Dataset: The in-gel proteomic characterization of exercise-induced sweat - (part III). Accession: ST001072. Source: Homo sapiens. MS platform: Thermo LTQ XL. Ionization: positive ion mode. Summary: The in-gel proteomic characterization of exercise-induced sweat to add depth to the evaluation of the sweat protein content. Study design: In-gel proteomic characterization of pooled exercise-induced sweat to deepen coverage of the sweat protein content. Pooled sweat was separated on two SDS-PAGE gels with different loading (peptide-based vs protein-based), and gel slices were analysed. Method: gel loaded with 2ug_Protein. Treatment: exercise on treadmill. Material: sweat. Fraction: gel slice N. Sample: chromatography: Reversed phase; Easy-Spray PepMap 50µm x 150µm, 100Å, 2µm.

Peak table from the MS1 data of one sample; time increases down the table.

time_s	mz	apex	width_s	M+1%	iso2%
2965	447.291	1.4e3	13	-	-
2965	391.284	1.2e3	13	-	-
2967	837.747	3.0e3	13	-	-
2968	563.073	3.0e3	103	-	-
2974	652.146	1.3e3	12	-	-
2979	441.296	2.3e3	8	-	-
2979	521.134	2.3e3	21	-	-
2979	419.994	2.3e3	89	-	-
2979	477.916	1.2e3	21	-	-
2980	1097.220	2.3e3	21	-	-
2984	937.474	7.8e3	17	121	-
2993	502.978	5.4e3	26	-	-
2993	677.854	2.2e3	22	-	-
3002	1097.885	3.4e3	33	-	-
3002	376.898	2.9e3	58	-	-
3002	890.234	2.0e3	35	-	-
3004	399.346	1.7e3	30	-	-
3006	838.669	3.9e3	13	-	-
3006	506.103	2.0e3	45	-	-
3013	424.895	1.4e3	19	-	-
3013	816.216	1.3e3	19	-	-
3028	394.346	2.2e3	64	-	-
3031	391.284	1.2e3	36	-	-
3032	382.044	1.7e3	45	-	-
3039	447.099	1.3e3	21	-	-
3043	816.507	1.4e4	13	-	-
3049	907.144	3.3e3	25	-	-
3049	890.232	1.7e3	36	-	-
3051	366.924	3.9e3	42	-	-
3052	350.982	7.4e3	30	-	-
3052	908.644	4.3e3	15	-	-
3052	350.960	2.5e3	38	-	-
3054	464.944	4.5e3	44	-	-
3056	600.919	1.4e3	22	-	-
3058	554.088	1.7e3	14	-	-
3058	356.969	1.7e3	32	-	-
3060	418.112	3.5e3	23	-	-
3060	991.064	3.0e3	17	-	-
3060	889.230	2.0e3	10	-	-
3060	357.048	1.3e3	30	-	-
3062	506.103	1.6e3	25	-	-
3070	483.933	2.7e3	39	-	-
3073	741.193	3.7e3	23	-	-
3073	868.965	2.9e3	17	-	-
3076	432.084	2.7e3	21	-	-
3076	399.346	2.3e3	48	-	-
3077	593.157	3.5e3	92	-	-
3077	652.145	1.5e3	19	-	-
3079	434.880	5.0e3	16	-	-
3079	778.836	4.7e3	8	-	-
3084	889.231	2.4e3	14	-	-
3087	601.188	4.3e3	12	-	-
3099	815.213	4.0e3	36	-	-
3099	677.353	2.3e3	22	-	-
3100	837.515	4.4e3	8	-	-
3100	725.163	2.3e3	18	-	-
3100	490.054	3.4e3	46	-	-
3100	808.415	2.8e3	22	-	-
3110	908.643	7.1e3	19	-	-
3110	520.136	3.6e3	22	-	-
3110	376.899	3.4e3	47	-	-
3110	816.214	2.3e3	49	-	-
3116	358.065	2.6e3	46	-	-
3116	420.198	2.5e3	30	-	-
3123	464.944	1.7e3	30	-	-
3130	393.013	7.0e3	23	-	-
3140	677.353	2.3e3	32	-	-
3140	420.991	2.0e3	26	-	-
3142	484.355	6.5e3	47	-	-
3142	1228.650	3.8e3	12	-	-
3146	432.084	2.4e3	34	-	-
3149	475.001	1.8e3	38	-	-
3153	514.214	5.3e3	13	-	-
3153	563.073	2.6e3	201	-	-
3153	399.346	2.1e3	57	-	-
3155	500.378	9.2e3	48	40	-
3155	382.044	2.1e3	20	-	-
3157	447.098	1.7e3	38	-	-
3158	394.299	3.3e3	26	-	-
3158	427.265	3.1e3	7	-	-
3158	419.994	2.6e3	66	-	-
3158	353.229	2.5e3	68	-	-
3159	486.983	6.3e3	42	-	-
3163	549.360	3.3e3	35	-	-
3166	506.102	1.6e3	26	-	-
3178	475.157	2.2e3	25	-	-
3181	705.123	2.5e3	33	-	-
3186	651.144	4.8e3	17	-	-
3186	475.002	3.2e3	42	-	-
3189	376.013	6.1e3	17	-	-
3189	392.992	2.6e3	23	-	-
3189	376.899	2.0e3	45	-	-
3194	418.994	9.0e3	74	-	-
3194	372.318	3.6e3	530	-	-
3194	889.230	2.6e3	45	-	-
3194	677.353	2.6e3	38	-	-
3194	816.212	2.5e3	35	-	-
3201	385.091	1.7e3	21	-	-
3204	427.265	2.6e3	21	-	-
3209	579.120	2.9e3	45	-	-
3209	443.140	2.4e3	16	-	-
3210	503.318	5.7e3	42	-	-
3220	491.052	1.7e3	22	-	-
3220	521.132	1.4e3	22	-	-
3226	407.203	2.4e3	20	-	-
3228	394.346	2.3e3	26	-	-
3230	877.436	6.7e3	16	66	-
3230	506.102	3.2e3	67	-	-
3230	447.098	2.2e3	74	-	-
3230	382.044	1.9e3	67	-	-
3231	357.049	2.3e3	65	-	-
3232	419.994	2.0e3	27	-	-
3241	927.818	2.2e3	40	-	-
3254	448.115	1.0e3	37	-	-
3258	491.051	2.0e3	33	-	-
3262	609.386	1.9e4	20	29	-
3262	446.145	1.0e4	29	23	-
3262	397.207	9.4e3	26	-	-
3262	456.139	8.1e3	20	-	-
3262	505.182	5.9e3	17	-	-
3262	434.158	5.4e3	39	-	-
3262	582.120	4.9e3	48	-	-
3262	452.162	4.5e3	17	-	-
3262	611.362	4.3e3	17	-	-
3262	395.148	3.5e3	29	-	-
3262	487.172	3.3e3	32	-	-
3262	368.129	2.6e3	33	-	-
3262	531.122	2.3e3	38	-	-
3262	395.211	1.5e3	34	-	-
3266	401.165	3.0e3	51	-	-
3266	427.166	2.6e3	26	-	-
3266	396.106	2.1e3	26	-	-
3271	684.201	1.7e3	42	-	-
3275	383.240	3.0e3	41	-	-
3275	677.353	1.7e3	32	-	-
3278	378.096	1.7e3	19	-	-
3278	441.296	1.6e3	19	-	-
3280	412.185	4.4e3	12	-	-
3280	816.212	1.6e3	44	-	-
3284	390.203	8.3e3	16	23	-
3284	552.127	2.2e3	32	-	-
3284	376.898	1.8e3	49	-	-
3284	817.210	1.5e3	21	-	-
3287	374.147	1.9e3	39	-	-
3287	391.284	1.3e3	19	-	-
3293	357.049	1.7e3	30	-	-
3295	889.231	3.0e3	87	-	-
3298	593.156	3.6e3	28	-	-
3298	356.180	2.2e3	48	-	-
3298	830.521	1.5e3	22	-	-
3301	908.561	1.6e3	18	-	-
3305	939.494	2.2e3	19	-	-
3307	927.648	4.0e3	19	-	-
3307	455.224	2.5e3	8	-	-
3312	419.993	1.9e3	37	-	-
3314	382.044	2.7e3	43	-	-
3314	927.816	2.6e3	42	-	-
3314	447.099	2.1e3	20	-	-
3317	422.289	4.9e3	14	-	-
3317	369.242	4.0e3	16	-	-
3317	387.252	2.6e3	15	-	-
3317	351.232	2.0e3	12	-	-
3319	427.244	3.8e3	11	-	-
3321	375.036	3.2e3	14	-	-
3321	538.276	1.9e3	16	-	-
3321	362.024	1.6e3	17	-	-
3324	358.065	2.2e3	79	-	-
3325	363.048	2.3e3	33	-	-
3331	353.229	2.3e3	23	-	-
3331	506.103	2.2e3	54	-	-
3331	483.209	2.0e3	11	-	-
3331	725.162	1.6e3	16	-	-
3332	741.194	2.6e3	130	-	-
3332	369.946	1.5e3	14	-	-
3334	424.896	2.0e3	15	-	-
3336	477.916	1.5e3	19	-	-
3340	907.306	3.2e3	14	-	-
3341	491.052	1.6e3	22	-	-
3343	375.035	1.9e3	37	-	-
3344	563.073	2.5e3	61	-	-
3344	536.952	2.3e3	117	-	-
3344	582.119	1.9e3	37	-	-
3344	387.951	1.5e3	65	-	-
3348	429.260	1.8e4	17	-	-
3348	371.257	1.6e4	17	-	-
3348	389.268	1.5e4	17	-	-
3348	358.065	2.5e3	137	-	-
3355	435.234	1.1e4	22	-	-
3355	475.156	1.1e4	18	-	-
3355	453.175	6.4e3	14	-	-
3365	373.097	3.1e3	162	-	-
3365	418.032	1.2e3	26	-	-
3375	404.240	2.9e3	30	-	-
3375	432.084	2.4e3	112	-	-
3375	705.123	2.2e3	58	-	-
3381	552.925	1.3e3	26	-	-
3392	357.048	1.9e3	63	-	-
3396	490.054	3.6e3	26	-	-
3396	367.268	2.5e3	60	-	-
3396	419.994	1.9e3	113	-	-
3398	579.349	5.2e3	40	-	-
3398	577.354	3.1e3	153	-	-
3405	542.970	2.1e3	73	-	-
3405	405.917	2.0e3	47	-	-
3408	607.401	8.7e3	39	34	-
3408	585.419	4.5e3	39	-	-
3408	429.259	2.3e3	23	-	-
3408	394.345	2.2e3	33	-	-
3408	741.193	1.9e3	122	-	-
3408	387.951	1.8e3	35	-	-
3408	424.305	1.7e3	38	-	-
3411	350.261	2.5e3	35	-	-
3411	613.890	2.1e3	73	-	-
3411	432.936	1.3e3	47	-	-
3418	668.458	8.2e3	19	-	-
3418	407.299	4.4e3	56	-	-
3418	602.446	2.8e3	47	-	-
3418	382.043	2.7e3	83	-	-
3418	477.916	2.2e3	38	-	-
3422	434.881	3.6e3	95	-	-
3422	424.896	3.5e3	59	-	-
3422	705.373	2.1e3	72	-	-
3422	684.201	1.4e3	59	-	-
3431	483.933	5.8e3	66	-	-
3431	376.898	2.6e3	62	-	-
3434	560.870	1.8e3	60	-	-
3434	404.167	1.8e3	20	-	-
3439	507.255	5.6e3	13	-	-
3439	491.050	1.7e3	68	-	-
3439	891.230	1.6e3	30	-	-
3448	430.912	2.4e3	33	-	-
3448	593.157	2.1e3	129	-	-
3455	521.133	2.0e3	43	-	-
3455	447.098	1.9e3	145	-	-
3460	673.473	1.8e3	42	-	-
3466	579.121	2.9e3	38	-	-
3470	606.381	4.4e3	21	-	-
3470	399.346	2.4e3	137	-	-
3470	563.073	2.2e3	51	-	-
3481	704.873	6.0e3	40	-	-
3481	939.159	4.4e3	34	125	-
3481	451.229	4.1e3	34	-	-
3481	367.992	3.7e3	170	-	-
3488	381.224	6.4e3	38	-	-
3488	453.175	4.2e3	24	-	-
3488	392.992	3.1e3	47	-	-
3494	353.229	1.0e4	35	-	-
3494	748.540	9.7e3	27	-	-
3494	353.247	9.0e3	35	-	-
3494	395.241	4.6e3	42	-	-
3502	351.215	1.6e4	34	-	-
3502	369.226	8.0e3	34	-	-
3508	371.279	1.9e4	28	-	-
3508	353.269	5.2e3	28	-	-
3515	409.305	5.1e3	55	-	-
3529	639.467	1.7e4	30	-	-
3529	529.351	2.2e3	32	-	-
3537	776.570	1.6e4	23	-	-
3545	707.453	4.0e3	76	29	-
3554	779.511	5.9e3	42	-	-
3554	603.407	4.9e3	42	-	-
3554	765.494	3.2e3	34	42	-
3562	890.647	7.2e3	34	31	-
3562	823.537	4.1e3	34	48	-
3562	838.554	2.9e3	34	-	-
3571	846.577	8.8e3	42	-	-
3571	683.431	4.8e3	25	-	-
3571	948.689	3.7e3	34	-	-
3571	722.502	2.7e3	25	-	-
3571	766.528	1.5e3	50	-	-
3571	447.291	1.2e3	75	-	-
3571	665.444	1.0e3	42	-	-
3579	563.374	1.6e4	59	31	4
3579	505.333	4.8e3	59	30	-
3579	934.666	2.3e3	51	-	-
3579	503.317	1.4e3	42	-	-
3579	635.395	8.3e2	42	-	-
3579	545.364	8.1e2	59	-	-
3579	801.492	5.9e2	51	-	-
3588	619.401	1.1e4	59	28	-
3588	677.442	7.8e3	76	34	-
3588	561.359	3.2e3	59	29	-
3588	591.369	2.5e3	67	-	-
3588	533.328	9.3e2	34	-	-
3588	616.461	8.4e2	67	-	-
3596	724.488	5.9e2	50	-	-
3604	639.627	8.0e3	50	52	-
3604	398.240	5.1e3	58	21	-
3604	674.503	5.0e3	67	-	-
3604	1369.381	1.2e3	41	-	-
3604	637.391	8.3e2	67	-	-
3613	397.273	5.4e3	33	-	-
3613	371.162	4.4e3	41	-	-
3613	383.294	4.4e3	33	-	-
3613	643.586	3.2e3	33	-	-
3613	429.263	3.1e3	25	-	-
3613	607.173	3.1e3	41	49	-
3613	441.296	2.9e3	41	-	-
3613	365.284	2.9e3	41	-	-
3613	531.142	2.6e3	41	-	-
3613	411.122	2.5e3	41	-	-
3613	395.258	2.3e3	49	-	-
3613	379.263	2.1e3	49	-	-
3613	355.266	1.9e3	41	-	-
3613	419.314	1.7e3	33	-	-
3613	660.613	1.5e3	41	-	-
3613	357.282	1.4e3	41	-	-
3613	1074.306	1.3e3	41	-	-
3613	411.252	1.3e3	41	-	-
3613	699.594	1.0e3	50	-	-
3613	1222.346	9.8e2	41	-	-
3613	429.281	8.1e2	50	-	-
3613	424.325	8.0e2	33	-	-
3621	620.435	3.7e3	33	-	-
3621	664.461	3.5e3	41	-	-
3621	708.487	3.0e3	41	-	-
3621	576.409	2.6e3	33	-	-
3621	445.222	2.5e3	33	-	-
3621	440.266	2.5e3	69	-	-
3621	782.490	1.7e3	50	-	-
3621	475.377	1.4e3	60	-	-
3621	1146.322	1.2e3	33	102	-
3621	467.204	1.1e3	41	-	-
3621	487.152	1.1e3	33	-	-
3621	1220.342	9.7e2	33	-	-
3621	1000.282	7.7e2	49	-	-
3637	677.352	2.6e3	78	49	-
3637	694.403	1.4e3	43	-	-
3645	939.159	1.3e4	33	162	-
3645	944.826	9.0e3	24	-	-
3645	945.160	6.1e3	27	-	-
3645	945.493	3.3e3	32	-	-
3654	940.496	4.5e3	37	-	-
3656	730.885	2.4e3	66	-	-
3656	409.270	1.1e3	29	-	-
3666	1113.179	4.7e3	23	-	-
3666	1116.577	1.6e3	28	-	-
3670	712.249	1.0e4	20	39	-
3670	1112.978	4.3e3	21	-	-
3670	704.621	3.0e3	53	-	-
3670	523.112	1.5e3	61	-	-
3670	440.155	1.2e3	44	-	-
3670	685.200	1.1e3	65	-	-
3674	1116.182	2.7e3	32	-	-
3677	704.872	3.5e3	46	56	-
3684	447.098	1.3e3	13	-	-
3684	741.194	1.2e3	33	-	-
3688	393.297	9.8e3	89	-	-
3688	367.992	3.0e3	97	-	-
3688	382.044	2.0e3	90	-	-
3690	785.097	3.8e3	14	-	-
3692	942.116	2.6e3	16	-	-
3692	941.918	1.9e3	14	-	-
3696	541.394	1.9e3	53	-	-
3700	443.140	1.2e3	16	-	-
3704	357.049	1.3e3	25	-	-
3706	908.644	1.6e3	20	-	-
3709	563.376	1.7e3	28	-	-
3711	441.297	1.1e3	32	-	-
3715	394.300	2.6e3	79	-	-
3717	413.265	3.3e3	99	27	-
3721	368.990	7.1e2	30	-	-
3724	522.132	6.7e2	26	-	-
3731	376.899	1.9e3	46	-	-
3731	374.902	1.4e3	50	-	-
3731	402.981	1.1e3	49	-	-
3731	476.998	9.8e2	19	-	-
3731	541.119	7.7e2	55	-	-
3745	352.339	1.8e3	22	-	-
3745	375.077	1.2e3	31	-	-
3745	448.097	8.6e2	32	-	-
3750	755.247	7.2e2	22	-	-
3755	799.181	8.4e2	60	-	-
3755	436.879	6.5e2	36	-	-
3758	381.408	9.0e2	29	-	-
3758	373.923	6.6e2	29	-	-
3760	818.213	1.0e3	47	-	-
3763	371.118	1.1e3	85	-	-
3763	395.424	9.5e2	16	-	-
3763	669.173	6.8e2	34	-	-
3765	392.842	6.6e2	33	-	-
3768	685.202	9.2e2	67	-	-
3768	363.021	8.7e2	14	-	-
3773	476.381	9.2e2	33	-	-
3773	374.831	9.0e2	25	-	-
3773	375.852	8.4e2	27	-	-
3774	353.242	8.7e2	51	-	-
3779	350.810	1.1e3	68	-	-
3782	350.787	1.5e3	41	-	-
3782	431.891	9.8e2	80	-	-
3786	401.808	6.2e2	28	-	-
3798	378.852	5.8e2	18	-	-
3804	441.296	7.7e2	23	-	-
3804	356.893	7.3e2	46	-	-
3804	409.440	6.7e2	33	-	-
3815	395.424	8.3e2	39	-	-
3815	433.888	6.4e2	28	-	-
